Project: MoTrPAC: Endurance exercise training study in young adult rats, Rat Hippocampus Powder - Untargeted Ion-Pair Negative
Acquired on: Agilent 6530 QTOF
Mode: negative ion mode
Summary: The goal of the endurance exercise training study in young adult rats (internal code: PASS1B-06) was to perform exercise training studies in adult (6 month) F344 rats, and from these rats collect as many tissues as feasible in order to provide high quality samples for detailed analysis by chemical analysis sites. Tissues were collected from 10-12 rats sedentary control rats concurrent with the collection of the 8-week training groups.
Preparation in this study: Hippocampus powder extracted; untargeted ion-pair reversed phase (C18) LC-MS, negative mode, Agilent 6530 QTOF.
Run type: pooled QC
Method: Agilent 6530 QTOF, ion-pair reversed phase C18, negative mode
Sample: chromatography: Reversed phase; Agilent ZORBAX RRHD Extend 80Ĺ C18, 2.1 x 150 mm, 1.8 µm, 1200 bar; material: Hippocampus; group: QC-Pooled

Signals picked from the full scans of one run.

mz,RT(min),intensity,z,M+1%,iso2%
600.250,2.33,1.9e3,-,-,-
433.169,2.33,1.2e3,-,-,-
283.164,2.34,3.8e3,-,-,-
518.246,2.34,3.4e3,-,-,-
671.324,2.34,2.5e3,-,-,-
447.173,2.34,2.4e3,-,-,-
570.201,2.34,2.1e3,-,-,-
754.436,2.34,2.0e3,-,-,-
576.162,2.34,1.9e3,-,-,-
136.108,2.34,1.8e3,-,-,-
571.199,2.34,1.5e3,-,-,-
683.363,2.34,1.4e3,-,-,-
619.333,2.34,1.4e3,-,-,-
615.310,2.34,1.4e3,-,-,-
771.302,2.34,1.4e3,-,-,-
448.195,2.34,1.4e3,-,-,-
594.230,2.34,1.2e3,-,-,-
653.203,2.34,1.2e3,-,-,-
753.325,2.34,1.1e3,-,-,-
607.380,2.34,1.1e3,-,-,-
447.278,2.34,1.1e3,-,-,-
694.204,2.34,9.4e2,-,-,-
601.360,2.36,3.4e3,-,-,-
448.282,2.36,3.0e3,-,-,-
589.320,2.36,2.8e3,-,-,-
558.164,2.36,2.7e3,-,-,-
677.344,2.36,2.6e3,-,-,-
430.223,2.36,2.2e3,-,-,-
613.312,2.36,2.0e3,-,-,-
371.189,2.36,2.0e3,-,-,-
689.296,2.36,1.9e3,-,-,-
542.239,2.36,1.8e3,-,-,-
766.388,2.36,1.7e3,-,-,-
436.096,2.36,1.7e3,-,-,-
695.315,2.36,1.7e3,-,-,-
441.260,2.36,1.6e3,-,-,-
742.397,2.36,1.6e3,-,-,-
722.264,2.36,1.5e3,-,-,-
724.281,2.36,1.5e3,-,-,-
397.142,2.36,1.3e3,-,-,-
612.202,2.36,1.3e3,-,-,-
772.409,2.36,1.2e3,-,-,-
753.228,2.36,1.2e3,-,-,-
717.260,2.36,1.1e3,-,-,-
594.131,2.36,1.1e3,-,-,-
544.236,2.36,1.1e3,-,-,-
730.296,2.36,1.0e3,-,-,-
582.179,2.36,1.0e3,-,-,-
600.355,2.36,1.0e3,-,-,-
848.394,2.36,1.0e3,-,-,-
955.346,2.36,9.9e2,-,-,-
423.085,2.36,9.2e2,-,-,-
549.217,2.37,3.6e3,1,28,-
720.268,2.37,3.2e3,-,-,-
295.204,2.37,2.7e3,-,-,-
454.216,2.37,2.5e3,-,-,-
726.286,2.37,2.4e3,-,-,-
748.417,2.37,2.0e3,-,-,-
460.236,2.37,1.8e3,-,-,-
714.332,2.37,1.8e3,-,-,-
611.304,2.37,1.6e3,-,-,-
110.025,2.37,1.5e3,-,-,-
465.146,2.37,1.3e3,-,-,-
696.274,2.37,1.2e3,-,-,-
759.353,2.37,1.2e3,-,-,-
665.303,2.37,1.2e3,-,-,-
594.338,2.37,1.1e3,-,-,-
706.248,2.37,1.1e3,-,-,-
212.090,2.37,1.1e3,-,-,-
728.282,2.37,1.1e3,-,-,-
1032.440,2.37,1.0e3,-,-,-
676.136,2.37,1.0e3,-,-,-
901.491,2.37,1.0e3,-,-,-
600.155,2.37,1.0e3,-,-,-
655.210,2.37,9.8e2,-,-,-
777.320,2.37,9.1e2,-,-,-
555.236,2.39,4.1e3,1,29,-
524.267,2.39,3.6e3,-,-,-
365.169,2.39,2.9e3,-,-,-
561.171,2.39,2.7e3,1,39,-
708.313,2.39,2.7e3,-,-,-
379.174,2.39,2.5e3,-,-,-
536.218,2.39,2.3e3,-,-,-
606.272,2.39,2.1e3,-,-,-
493.110,2.39,2.0e3,-,-,-
453.192,2.39,2.0e3,-,-,-
530.285,2.39,1.9e3,-,-,-
430.078,2.39,1.9e3,-,-,-
873.343,2.39,1.8e3,-,-,-
618.222,2.39,1.8e3,-,-,-
512.225,2.39,1.5e3,-,-,-
718.255,2.39,1.5e3,1,66,-
547.151,2.39,1.4e3,-,-,-
802.270,2.39,1.3e3,-,-,-
879.360,2.39,1.3e3,-,-,-
624.242,2.39,1.2e3,-,-,-
200.057,2.39,1.2e3,-,-,-
643.172,2.39,1.2e3,-,-,-
700.227,2.39,1.1e3,-,-,-
668.209,2.39,1.1e3,-,-,-
647.189,2.39,9.8e2,-,-,-
605.160,2.39,9.3e2,-,-,-
702.294,2.41,3.0e3,1,43,-
631.222,2.41,3.0e3,-,-,-
573.211,2.41,2.9e3,-,-,-
130.087,2.41,2.5e3,-,-,-
472.125,2.41,2.0e3,-,-,-
359.151,2.41,1.8e3,-,-,-
637.239,2.41,1.8e3,-,-,-
494.112,2.41,1.5e3,-,-,-
784.300,2.41,1.4e3,-,-,-
662.193,2.41,1.3e3,-,-,-
490.098,2.41,1.3e3,-,-,-
541.130,2.41,1.3e3,-,-,-
646.179,2.41,1.2e3,-,-,-
569.092,2.41,1.1e3,-,-,-
580.118,2.41,1.0e3,-,-,-
688.275,2.41,1.0e3,-,-,-
815.262,2.41,9.3e2,-,-,-
478.144,2.42,3.1e3,-,-,-
1040.039,2.42,2.3e3,-,-,-
649.194,2.42,2.1e3,-,-,-
509.113,2.42,2.1e3,-,-,-
441.153,2.42,1.5e3,-,-,-
484.162,2.42,1.5e3,-,-,-
625.200,2.42,1.5e3,-,-,-
111.020,2.42,1.4e3,-,-,-
132.924,2.42,1.4e3,-,-,-
325.065,2.42,1.2e3,-,-,-
342.988,2.42,1.2e3,-,-,-
523.055,2.42,1.2e3,-,-,-
575.206,2.42,1.1e3,-,-,-
536.060,2.42,1.1e3,-,-,-
218.110,2.42,1.0e3,-,-,-
782.231,2.42,9.4e2,-,-,-
687.153,2.42,9.4e2,-,-,-
360.999,2.44,2.1e3,-,-,-
512.080,2.44,1.8e3,-,-,-
117.929,2.44,1.7e3,-,-,-
623.133,2.44,1.4e3,-,-,-
500.126,2.44,1.4e3,-,-,-
441.006,2.44,1.4e3,-,-,-
611.180,2.44,1.3e3,-,-,-
705.133,2.44,1.1e3,-,-,-
689.139,2.44,1.1e3,-,-,-
545.047,2.44,9.3e2,-,-,-
540.044,2.46,2.6e3,-,-,-
134.048,2.46,1.7e3,-,-,-
543.052,2.46,1.5e3,-,-,-
576.111,2.46,1.5e3,-,-,-
523.157,2.46,1.4e3,-,-,-
130.945,2.47,2.7e3,-,-,-
359.003,2.47,2.6e3,-,-,-
552.060,2.47,1.9e3,-,-,-
401.052,2.47,1.5e3,-,-,-
546.043,2.49,1.5e3,-,-,-
452.082,2.49,1.3e3,-,-,-
554.131,2.49,1.3e3,-,-,-
523.011,2.49,1.2e3,-,-,-
572.100,2.49,1.2e3,-,-,-
458.102,2.49,1.2e3,-,-,-
518.102,2.49,1.1e3,-,-,-
582.127,2.49,1.1e3,-,-,-
114.935,2.49,1.0e3,-,-,-
540.103,2.49,9.2e2,-,-,-
534.081,2.51,1.5e3,-,-,-
470.055,2.51,1.3e3,-,-,-
407.068,2.52,1.3e3,-,-,-
1051.946,2.52,1.2e3,-,-,-
423.030,2.52,1.1e3,-,-,-
505.037,2.52,1.0e3,-,-,-
628.043,2.52,1.0e3,-,-,-
983.000,2.54,1.2e3,-,-,-
381.007,2.54,1.1e3,-,-,-
634.061,2.56,1.3e3,-,-,-
376.099,2.56,1.3e3,-,-,-
480.985,2.56,1.3e3,-,-,-
638.972,2.57,1.0e3,-,-,-
966.000,2.57,9.4e2,-,-,-
556.971,2.59,1.3e3,-,-,-
982.986,2.61,1.4e3,-,-,-
538.998,2.62,1.2e3,-,-,-
456.993,2.62,9.3e2,-,-,-
216.854,2.67,2.3e3,-,-,-
474.968,2.69,1.2e3,-,-,-
1037.931,2.74,4.0e3,-,-,-
217.003,2.84,2.1e3,-,-,-
505.000,2.87,1.1e3,-,-,-
129.061,2.94,9.2e2,-,-,-
463.013,2.97,1.3e3,-,-,-
482.981,2.97,9.8e2,-,-,-
940.001,3.02,1.0e3,-,-,-
598.958,3.06,1.1e3,-,-,-
614.924,3.07,9.1e2,-,-,-
102.976,3.11,1.1e3,-,-,-
516.956,3.14,1.5e3,-,-,-
234.976,3.14,1.0e3,-,-,-
158.940,3.16,4.2e3,-,-,-
574.948,3.16,1.1e3,-,-,-
529.923,3.17,1.2e3,-,-,-
